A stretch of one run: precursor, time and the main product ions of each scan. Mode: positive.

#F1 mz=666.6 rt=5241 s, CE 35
Mass	height
649.4	49
648.5	93
631.1	31
630.2	100
620.6	29
610.3	53
607.2	26
604.6	26
603.3	55
589.8	27
577.3	38
570.2	37
547.6	23
535.2	62
482.6	33
436.2	24
383.2	31
287.0	58

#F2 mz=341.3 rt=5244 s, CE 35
Mass	height
325.2	100
307.3	6

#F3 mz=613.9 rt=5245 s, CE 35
Mass	height
596.8	23
596.1	24
595.2	68
568.0	19
567.3	100
541.5	16
539.3	35
525.1	17
507.0	13
438.2	14
411.1	15
408.0	13
399.2	13
307.1	43
306.3	29
295.3	40
270.1	43
199.0	17

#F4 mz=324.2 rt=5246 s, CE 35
Mass	height
268.1	100

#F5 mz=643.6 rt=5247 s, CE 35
Mass	height
625.5	100
599.3	15
587.4	17
585.4	20
583.4	10
569.0	17
555.4	10
549.6	18
539.3	23
521.6	11
495.3	9
445.8	12
371.2	13
335.5	23
289.2	9
250.5	12
211.0	10
210.0	14

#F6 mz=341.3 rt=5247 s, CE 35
Mass	height
325.2	100
307.3	7

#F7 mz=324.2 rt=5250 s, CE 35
Mass	height
268.1	100

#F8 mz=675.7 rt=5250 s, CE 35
Mass	height
657.1	100
639.3	20
630.2	56
629.0	30
621.3	27
575.3	26
571.3	30
560.1	20
540.4	18
514.1	21
503.1	36
468.3	24
432.1	18
421.6	18
408.5	24
390.8	27
381.2	23
295.0	18

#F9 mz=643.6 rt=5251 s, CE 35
Mass	height
626.8	35
625.4	100
614.5	14
607.2	20
569.0	14
567.2	12
547.3	8
524.7	15
523.5	18
508.4	16
503.4	12
463.2	8
413.1	9
410.4	9
335.3	29
321.2	12
292.3	8
271.4	14

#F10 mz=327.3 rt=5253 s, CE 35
Mass	height
310.2	100
292.3	6
282.2	5
250.1	6
249.1	5
214.1	5

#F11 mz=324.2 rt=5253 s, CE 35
Mass	height
268.1	100

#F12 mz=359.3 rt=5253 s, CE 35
Mass	height
341.3	100
265.2	7
251.2	22

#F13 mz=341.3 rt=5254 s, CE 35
Mass	height
325.2	100
307.2	6

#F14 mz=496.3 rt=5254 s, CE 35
Mass	height
479.4	100
441.4	7
185.1	29
184.1	99

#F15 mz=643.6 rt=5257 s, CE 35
Mass	height
626.3	53
625.3	100
613.4	17
611.2	23
607.2	52
596.7	22
585.0	21
581.2	37
508.1	20
417.1	26
401.6	31
395.1	21
378.3	18
341.4	26
336.3	44
335.3	51
315.3	21
241.2	27

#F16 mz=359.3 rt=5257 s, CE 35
Mass	height
341.3	100
340.7	6
323.2	7
310.2	5
271.1	4
265.2	6
251.2	35
247.2	5

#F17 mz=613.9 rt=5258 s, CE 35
Mass	height
595.3	75
591.0	29
585.2	100
577.4	57
564.3	74
551.3	34
525.8	79
515.6	46
491.1	34
467.7	56
456.9	31
398.4	39
338.1	37
325.4	40
323.0	46
298.6	31
237.0	41
211.4	43

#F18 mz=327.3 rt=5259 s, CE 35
Mass	height
310.2	100
292.2	5
282.1	8
250.2	7
228.1	5
214.1	5

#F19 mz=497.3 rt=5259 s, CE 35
Mass	height
479.4	62
185.1	33
184.0	100

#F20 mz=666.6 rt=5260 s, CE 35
Mass	height
658.0	12
657.0	10
650.9	9
649.1	44
636.5	6
617.5	6
613.4	10
607.2	7
581.8	6
551.4	29
535.3	41
503.3	15
493.3	9
486.1	14
438.2	8
389.2	10
376.4	7
287.2	100

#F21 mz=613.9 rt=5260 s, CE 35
Mass	height
604.5	22
596.4	31
595.3	100
581.6	38
577.3	18
568.9	26
567.1	35
554.4	18
536.9	18
525.1	23
485.4	15
409.2	23
367.2	22
349.1	31
327.4	15
325.2	20
306.1	19
303.2	22

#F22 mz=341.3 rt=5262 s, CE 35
Mass	height
323.2	100
247.3	7
135.0	4

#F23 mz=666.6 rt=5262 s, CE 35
Mass	height
649.7	16
649.1	100
648.3	69
621.6	16
610.4	51
609.5	16
571.2	16
568.6	18
536.7	18
535.4	44
525.3	15
499.0	20
477.5	17
469.3	27
371.5	15
320.9	26
301.2	15
287.1	77

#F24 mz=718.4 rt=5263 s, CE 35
Mass	height
699.9	14
682.9	10
675.5	5
659.5	7
550.3	5
467.8	4
437.1	100
405.2	6
384.1	4
377.4	6
359.1	8
341.1	14
295.0	7
233.1	6
230.2	5
215.3	5

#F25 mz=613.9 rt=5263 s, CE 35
Mass	height
596.5	100
595.3	78
586.7	30
585.4	56
568.4	67
553.3	32
523.3	39
509.0	29
489.3	35
439.3	74
390.4	40
379.2	71
353.5	61
349.3	65
347.5	43
331.0	49
301.1	29
255.1	36

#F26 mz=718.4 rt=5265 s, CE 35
Mass	height
700.5	10
699.7	17
683.4	6
682.7	15
672.5	6
671.8	6
665.2	7
659.3	6
491.3	6
448.4	7
437.1	100
436.4	9
419.3	6
410.7	6
359.3	5
341.2	10
311.2	9
233.3	9

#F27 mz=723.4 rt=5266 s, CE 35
Mass	height
705.4	5
649.1	5
477.4	100
460.4	7
459.4	54
287.0	4

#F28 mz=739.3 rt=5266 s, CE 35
Mass	height
721.4	100
705.1	61
703.2	26
683.0	29
678.6	74
638.6	54
608.9	34
574.2	28
560.6	44
559.2	31
549.4	82
536.3	27
492.5	56
462.9	27
433.4	34
431.3	28
395.2	38
345.3	31

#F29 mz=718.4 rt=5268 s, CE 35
Mass	height
701.4	5
700.3	13
686.6	10
683.2	9
682.5	15
668.8	8
657.7	7
467.3	6
436.9	100
377.3	5
341.3	5
329.2	11
323.3	6
267.1	5
265.0	7
249.3	5
247.0	5
233.1	10

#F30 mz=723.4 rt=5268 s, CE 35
Mass	height
478.3	10
477.3	100
459.3	50

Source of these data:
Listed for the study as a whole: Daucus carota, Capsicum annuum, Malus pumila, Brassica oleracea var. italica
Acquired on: LTQ-FT (Thermo Fisher Scientific)
Sample: tissue: fruit; isolate: KDRI2022_SE62_KP008; organism: Capsicum annuum
Study: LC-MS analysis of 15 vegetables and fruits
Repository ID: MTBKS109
